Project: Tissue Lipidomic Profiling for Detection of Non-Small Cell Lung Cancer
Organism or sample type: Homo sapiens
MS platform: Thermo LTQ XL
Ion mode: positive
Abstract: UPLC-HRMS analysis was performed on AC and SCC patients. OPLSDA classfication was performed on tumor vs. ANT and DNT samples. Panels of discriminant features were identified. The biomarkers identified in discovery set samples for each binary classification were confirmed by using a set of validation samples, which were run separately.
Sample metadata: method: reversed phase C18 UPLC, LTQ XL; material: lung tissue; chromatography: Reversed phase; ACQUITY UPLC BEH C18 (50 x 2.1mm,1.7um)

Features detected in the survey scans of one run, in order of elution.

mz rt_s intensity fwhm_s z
174.4681 595 3.0e4 9 -
760.7257 595 2.6e4 14 1
202.6535 595 2.6e4 20 -
816.5663 595 1.9e4 43 -
771.5761 595 1.3e4 13 2
760.9940 595 1.2e4 6 -
190.2748 595 1.1e4 16 -
1499.1267 595 1.1e4 8 -
761.0357 595 1.1e4 9 -
760.2642 595 1.1e4 6 -
202.9042 595 1.0e4 21 -
761.0654 595 9.7e3 7 -
174.6903 595 8.5e3 13 -
1176.8775 595 6.5e3 6 -
197.2476 596 5.1e4 12 -
761.5293 596 3.3e4 21 -
795.5748 596 2.4e4 18 -
760.7416 596 2.3e4 19 1
429.2543 596 2.1e4 13 -
190.4000 596 1.9e4 25 -
965.8169 596 1.6e4 12 -
759.6292 596 1.5e4 9 -
797.0877 596 1.1e4 15 -
788.9809 596 9.6e3 19 -
197.3281 596 9.4e3 17 -
761.2742 596 8.7e3 6 -
199.0935 596 7.1e3 17 -
810.6814 597 3.5e4 20 1
771.6102 597 2.3e4 17 -
761.6929 597 1.9e4 15 -
760.8797 597 1.2e4 8 -
1484.1128 597 8.5e3 21 -
810.5204 598 3.4e4 12 1
812.5712 598 1.0e4 16 -
760.2403 598 9.9e3 9 -
810.3850 598 8.3e3 10 -
772.5822 598 7.3e3 7 -
810.3686 598 6.9e3 9 -
783.5733 599 3.4e4 15 -
810.5005 599 2.3e4 13 -
199.1089 599 2.0e4 9 -
760.8168 599 1.3e4 7 -
199.1124 599 1.0e4 15 -
810.7760 599 9.4e3 5 -
171.9121 599 6.0e3 10 -
760.7449 600 2.0e4 11 -
273.5057 600 1.9e4 12 -
796.5893 600 1.3e4 14 -
810.7324 600 1.3e4 11 -
810.7900 600 8.1e3 10 -
770.6235 600 5.5e3 7 -
761.1036 600 4.7e3 4 -
786.6762 601 2.0e4 7 -
810.4793 601 1.2e4 9 -
761.4743 601 9.5e3 4 -
1229.8446 601 8.6e3 5 -
926.5721 601 8.5e3 9 -
770.6067 602 5.5e4 21 -
811.6547 602 4.9e4 17 1
796.6237 602 4.5e4 19 1
776.5468 602 3.9e4 13 -
787.5775 602 3.3e4 8 -
706.5767 602 3.1e4 18 1
812.5808 602 1.7e4 13 -
810.4424 602 1.4e4 8 -
811.6971 602 1.2e4 18 -
746.5364 602 9.1e3 12 -
785.0886 602 8.3e3 16 2
728.5632 602 8.3e3 8 -
772.6130 602 7.0e3 15 -
725.5339 602 6.9e3 11 -
761.2342 602 6.4e3 7 -
832.5827 603 3.4e4 15 1
786.5567 603 2.8e4 4 -
811.6644 603 2.4e4 4 -
872.6528 603 9.5e3 17 -
848.5591 603 8.1e3 19 -
1487.1456 603 7.0e3 6 -
808.6227 603 6.3e3 8 -
760.5290 603 4.2e4 6 -
760.6642 603 2.1e4 8 -
1213.8844 604 5.7e3 7 -
197.2459 605 2.7e4 5 -
813.6393 605 1.9e4 5 -
809.5982 605 1.1e4 6 2
834.5863 605 6.8e3 5 -
812.5363 605 5.7e3 11 -
873.6571 605 5.2e3 15 -
122.1256 605 4.7e3 11 -
787.5676 606 1.9e4 15 -
762.5734 606 1.2e4 6 -
862.6331 607 5.1e4 14 1
932.6234 607 5.0e4 16 1
776.5606 607 3.4e4 11 1
818.6056 607 2.6e4 11 1
866.5918 607 1.9e4 16 1
810.5369 607 1.7e4 7 -
820.5843 607 1.3e4 12 -
702.5458 607 1.2e4 12 1
784.5896 607 1.1e4 24 -
761.6465 607 1.1e4 4 -
1488.1312 607 9.7e3 12 -
110.0599 607 7.2e3 13 -
392.2883 607 6.9e3 23 -
123.0553 607 6.6e3 8 -
772.5881 607 6.1e3 6 -
1460.1072 607 5.1e3 9 -
782.6090 608 5.0e4 13 1
537.5362 608 4.5e4 9 1
786.5394 608 2.7e4 9 1
906.6074 608 2.3e4 11 -
746.5725 608 1.6e4 15 1
385.3514 608 1.4e4 10 -
787.6644 608 1.3e4 6 -
311.0143 608 1.2e4 12 -
756.5933 608 1.1e4 11 1
786.4148 608 5.5e3 6 -
251.1443 608 5.5e3 20 -
315.1599 608 5.3e3 6 -
835.6022 609 4.7e3 16 -
118.0862 611 2.6e4 7 -
177.0343 611 2.5e4 12 -
812.6503 611 1.7e4 10 -
338.3426 611 8.9e3 13 -
184.0738 611 7.7e3 5 -
186.0443 611 5.4e3 21 -
834.6008 612 1.0e4 12 -
786.6519 613 4.5e4 8 -
907.6109 613 9.0e3 22 -
970.5588 613 7.9e3 20 -
943.5688 613 5.3e3 12 -
788.9878 613 4.8e3 7 -
785.6011 615 6.4e3 10 -
1229.8652 616 4.9e3 8 -
812.5881 616 1.4e4 19 -
788.5576 616 1.1e4 6 -
659.5456 616 1.0e4 7 -
942.5625 616 7.5e3 12 -
199.1172 616 6.4e3 6 -
786.5284 617 4.1e4 10 -
786.5022 617 4.0e4 18 -
197.2519 617 2.4e4 5 -
797.5909 617 2.2e4 17 -
902.5701 617 1.8e4 21 1
1214.8820 617 1.5e4 16 2
1239.8738 617 1.3e4 21 -
1200.3806 617 1.0e4 13 1
787.4379 617 9.2e3 24 -
618.1143 617 7.4e3 16 -
787.3644 617 6.6e3 7 2
787.2533 617 6.5e3 11 -
1229.9015 617 5.4e3 11 -
315.3662 617 5.2e3 16 -
786.3684 618 1.4e4 20 2
786.9047 618 1.3e4 19 -
787.8480 618 1.0e4 9 -
429.2472 618 1.0e4 20 -
786.1867 618 9.9e3 13 -
787.4496 618 9.0e3 18 3
1190.3920 618 8.6e3 6 2
788.9978 618 7.3e3 14 -
786.1782 618 5.9e3 7 -
785.9248 618 5.2e3 6 -
788.8355 618 5.0e3 6 3
753.5657 619 2.9e4 22 1
786.3522 619 1.4e4 9 2
786.3278 619 1.3e4 20 1
786.2066 619 1.1e4 14 1
787.0125 619 1.1e4 6 3
788.8193 619 6.4e3 12 -
789.8172 619 6.2e3 8 -
788.8838 619 5.8e3 8 -
197.1546 619 5.7e3 20 -
784.6088 619 5.4e3 8 -
786.4923 620 3.8e4 9 1
174.9148 620 2.4e4 10 -
1479.1232 620 1.4e4 15 -
785.6071 620 1.2e4 15 -
786.2255 620 1.0e4 18 -
788.6864 620 9.6e3 9 -
822.0841 620 9.5e3 14 2
787.1440 620 7.3e3 11 -
787.2803 620 7.2e3 6 -
805.5736 620 6.8e3 18 2
789.1385 620 5.9e3 8 -
808.0861 620 5.5e3 8 -
787.1024 620 5.1e3 8 -
786.5123 621 4.7e4 16 1
787.6597 621 3.6e4 20 1
197.2477 621 2.1e4 9 -
786.7750 621 1.9e4 22 1
874.5754 621 1.0e4 17 -
1201.8937 621 8.3e3 9 -
787.8996 621 7.0e3 15 -
787.2410 621 6.8e3 10 -
790.6253 622 2.0e4 5 -
196.7786 622 1.8e4 17 -
786.8952 622 1.1e4 21 2
1214.3943 622 9.6e3 10 -
786.1433 622 7.8e3 5 -
787.1852 622 6.9e3 13 -
785.8541 622 6.4e3 6 3
786.0540 622 4.7e3 13 -
786.4636 623 3.0e4 16 1
786.7670 623 2.4e4 15 1
786.4190 623 2.3e4 18 3
786.3784 623 2.0e4 16 2
786.8694 623 1.4e4 11 1
1214.3780 623 1.1e4 13 -
787.0270 623 8.7e3 6 -
1191.3907 623 7.9e3 13 -
788.7401 623 7.4e3 14 3
786.1122 623 7.2e3 16 -
786.2191 623 7.2e3 11 1
785.9986 623 7.0e3 11 3
788.8525 623 5.8e3 6 -
780.2385 623 5.6e3 21 -
786.6967 624 3.9e4 19 -
787.6834 624 3.5e4 16 -
798.0921 624 3.0e4 15 1
788.5777 624 2.9e4 19 -
786.4529 624 2.6e4 15 3
660.5575 624 2.3e4 20 -
786.4069 624 2.2e4 17 3
786.8101 624 2.0e4 17 1
786.2914 624 1.6e4 15 2
786.3188 624 1.4e4 15 2
1200.8854 624 1.4e4 15 -
786.9129 624 1.4e4 14 2
786.2672 624 1.3e4 19 -
786.9491 624 1.3e4 17 2
787.7940 624 1.3e4 18 -
787.7583 624 1.2e4 13 -
821.5836 624 1.2e4 13 -
789.5916 624 1.2e4 5 -
786.3097 624 1.2e4 22 -
787.0000 624 9.5e3 9 -
787.9134 624 8.8e3 12 2
789.1145 624 7.5e3 5 -
793.0499 624 4.9e3 17 -
786.3958 625 1.9e4 18 3
787.5084 625 1.5e4 23 -
786.9347 625 1.3e4 24 -
787.8023 625 1.2e4 11 -
786.9691 625 1.1e4 21 2
786.2995 625 1.0e4 19 1
824.5572 625 9.8e3 25 1
786.2337 625 9.5e3 20 -
787.0421 625 7.5e3 16 1
788.9214 625 6.8e3 12 -
524.5101 625 5.1e3 7 -
692.5241 626 4.5e4 16 1
789.6284 626 3.6e4 9 -
764.5622 626 2.4e4 14 1
658.5416 626 2.1e4 24 -
196.9039 626 2.0e4 22 -
1478.1185 626 1.7e4 13 -
199.1076 626 1.6e4 16 -
786.2778 626 1.4e4 16 -
786.9201 626 1.4e4 12 -
786.8589 626 1.4e4 12 -
798.5953 626 1.3e4 20 -
786.9910 626 1.2e4 17 2
788.9726 626 1.2e4 15 -
786.2107 626 1.1e4 10 1
787.0198 626 8.6e3 5 -
1480.1233 626 8.5e3 9 -
197.3259 626 8.3e3 14 -
787.9981 626 8.0e3 8 2
787.2927 626 7.1e3 17 -
788.3573 626 6.7e3 14 3
786.1601 626 6.7e3 15 -
1248.8747 626 6.1e3 15 2
757.5608 626 5.9e3 27 -
196.6535 627 4.0e4 23 -
787.6939 627 2.3e4 12 -
273.5057 627 1.7e4 5 -
1240.3743 627 1.7e4 16 -
429.2588 627 1.5e4 14 -
661.5609 627 1.4e4 18 -
787.7845 627 1.1e4 17 -
786.2517 627 1.1e4 13 -
788.6584 627 1.1e4 18 -
1239.3744 627 1.0e4 17 -
1240.8775 627 1.0e4 17 -
618.1306 627 8.2e3 14 -
788.0990 627 7.6e3 9 -
315.3760 627 7.5e3 9 -
786.0284 627 6.7e3 12 -
197.1650 627 6.0e3 15 -
787.9778 627 5.3e3 8 -
790.1808 627 5.3e3 13 -
199.1045 627 2.0e4 6 -
1494.0925 627 1.0e4 22 1
577.4970 627 9.0e3 15 -
788.7589 627 6.6e3 8 -
789.2463 627 6.6e3 6 -
790.6111 628 4.6e4 18 -
786.7300 628 3.9e4 22 1
787.5331 628 3.7e4 17 1
786.4860 628 3.5e4 19 -
786.7100 628 3.4e4 10 1
786.4748 628 3.3e4 15 1
786.3599 628 1.9e4 16 1
627.5037 628 1.4e4 6 -
786.2430 628 1.2e4 19 -
770.5843 628 1.2e4 5 -
787.1156 628 1.0e4 9 -
787.0540 628 1.0e4 5 -
786.1723 628 9.7e3 17 -
786.1500 628 8.8e3 11 -
787.3201 628 7.9e3 16 2
789.0313 628 7.0e3 11 -
786.1173 628 6.5e3 11 -
627.5331 628 5.2e3 15 -
786.4429 629 2.1e4 23 -
786.3447 629 1.4e4 19 2
718.5181 629 1.3e4 12 -
1456.0770 629 9.9e3 12 -
787.3564 629 8.5e3 6 2
787.1601 629 8.1e3 13 -
760.6099 629 7.6e3 6 -
627.5249 629 7.4e3 13 -
741.5544 629 5.7e3 11 -
786.5156 630 3.0e4 7 -
688.1981 630 1.6e4 16 1
1261.8146 630 1.1e4 14 -
965.8241 630 1.0e4 10 -
688.5290 630 8.3e3 14 -
888.6476 630 6.3e3 21 -
788.0784 630 5.8e3 7 -
154.5350 630 5.0e3 5 -
768.5258 631 3.7e4 7 1
197.2463 631 3.0e4 5 -
824.6165 631 2.4e4 27 1
787.7125 631 2.1e4 21 -
172.6866 631 1.9e4 8 -
768.4944 631 1.6e4 7 1
768.6295 631 1.3e4 20 -
787.7540 631 1.0e4 7 -
769.5154 631 9.7e3 5 -
787.7986 631 8.9e3 7 -
684.5580 631 7.7e3 21 -
787.1315 631 7.7e3 7 -
123.0552 631 6.5e3 6 -
524.5369 631 5.1e3 15 -
768.5928 632 3.7e4 21 1
172.7980 632 2.2e4 6 -
541.5391 632 1.7e4 19 -
577.4867 632 1.3e4 15 -
787.4901 632 1.0e4 9 -
786.8624 632 9.9e3 6 -
1457.0798 632 8.4e3 12 -
1229.8429 632 7.5e3 6 -
172.9088 632 6.2e3 6 -
786.6609 633 4.8e4 5 -
768.6157 633 1.7e4 6 -
1262.8189 633 8.0e3 17 -
884.5244 634 8.3e3 12 -
1437.0757 635 1.9e4 14 1
768.5009 635 1.7e4 8 -
768.6171 635 1.5e4 13 1
729.6087 635 9.8e3 19 -
768.4459 635 8.5e3 6 -
1229.9053 635 5.6e3 13 -
758.6087 636 1.4e4 16 1
199.1110 636 1.1e4 16 -
578.4869 636 7.1e3 15 -
540.5360 637 5.5e4 21 -
197.2424 637 2.1e4 8 -
783.6401 637 1.6e4 24 1
199.1076 637 1.1e4 9 -
745.6248 637 7.0e3 8 1
846.6369 637 6.4e3 18 -
856.5294 637 5.4e3 11 -
843.5863 637 4.7e3 11 -
110.0600 637 4.7e3 14 -
728.6059 638 2.5e4 19 -
1436.0721 638 1.9e4 16 -
170.6811 638 1.2e4 13 -
170.7925 638 1.1e4 8 -
192.1418 638 1.0e4 21 -
745.6215 638 8.0e3 15 1
965.8522 638 7.9e3 9 -
856.5919 638 7.7e3 23 -
627.4973 638 7.6e3 9 -
778.5771 638 7.1e3 7 -
628.5142 638 6.8e3 13 1
732.6145 638 6.1e3 7 -
889.6517 638 4.7e3 9 -
768.5816 638 5.2e4 21 -
1462.0878 638 3.3e4 13 1
768.5281 638 3.1e4 14 1
768.6649 638 9.1e3 8 -
770.5842 638 7.9e3 7 -
812.6599 638 7.0e3 23 -
768.4522 638 6.7e3 11 -
740.5230 638 6.3e3 22 -
790.5353 639 2.6e4 19 1
768.6032 639 1.6e4 11 1
